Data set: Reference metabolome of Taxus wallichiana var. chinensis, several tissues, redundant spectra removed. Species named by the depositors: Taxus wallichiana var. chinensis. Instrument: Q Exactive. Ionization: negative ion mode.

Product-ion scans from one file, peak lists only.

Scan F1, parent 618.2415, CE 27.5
MZ: [61.9884, 121.0295]
rel_int: [100, 5]

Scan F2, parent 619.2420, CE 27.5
MZ: [59.0138, 121.0296, 395.1501, 499.1978]
rel_int: [5, 100, 20, 25]

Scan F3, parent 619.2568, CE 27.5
MZ: [459.1828, 473.1980, 474.2068, 503.1731, 518.1974, 533.2198, 619.2578]
rel_int: [100, 17, 5, 5, 30, 26, 85]

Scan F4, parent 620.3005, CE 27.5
MZ: [61.9885, 121.0295, 137.0243, 165.0185, 166.0226, 239.1195, 240.1212, 289.0729, 405.1967, 620.2981]
rel_int: [8, 9, 8, 23, 7, 7, 8, 7, 7, 100]

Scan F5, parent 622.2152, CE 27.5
MZ: [61.9884]
rel_int: [100]

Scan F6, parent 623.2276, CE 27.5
MZ: [73.9535, 121.0294, 127.9007, 149.0257, 149.9571, 387.6986, 403.3880, 406.1946, 623.2252]
rel_int: [5, 100, 6, 5, 6, 6, 7, 7, 54]

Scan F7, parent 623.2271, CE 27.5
MZ: [57.7397, 58.6945, 87.5769, 91.7007, 113.0873, 115.3687, 128.7930, 233.6819, 468.8379]
rel_int: [68, 74, 69, 76, 86, 68, 88, 100, 86]

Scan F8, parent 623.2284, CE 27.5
MZ: [59.0137, 61.9882, 116.9285, 121.0301, 292.1128, 315.2001, 324.1414, 336.1739, 501.1953, 623.2241]
rel_int: [18, 6, 20, 6, 4, 6, 5, 4, 8, 100]

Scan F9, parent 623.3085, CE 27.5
MZ: [59.0139, 119.0350]
rel_int: [100, 23]

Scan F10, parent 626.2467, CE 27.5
MZ: [61.9884, 121.0294]
rel_int: [100, 8]

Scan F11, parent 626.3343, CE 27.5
MZ: [59.0138, 121.0295]
rel_int: [100, 6]

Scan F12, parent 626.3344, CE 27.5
MZ: [61.9884, 328.1686]
rel_int: [100, 8]
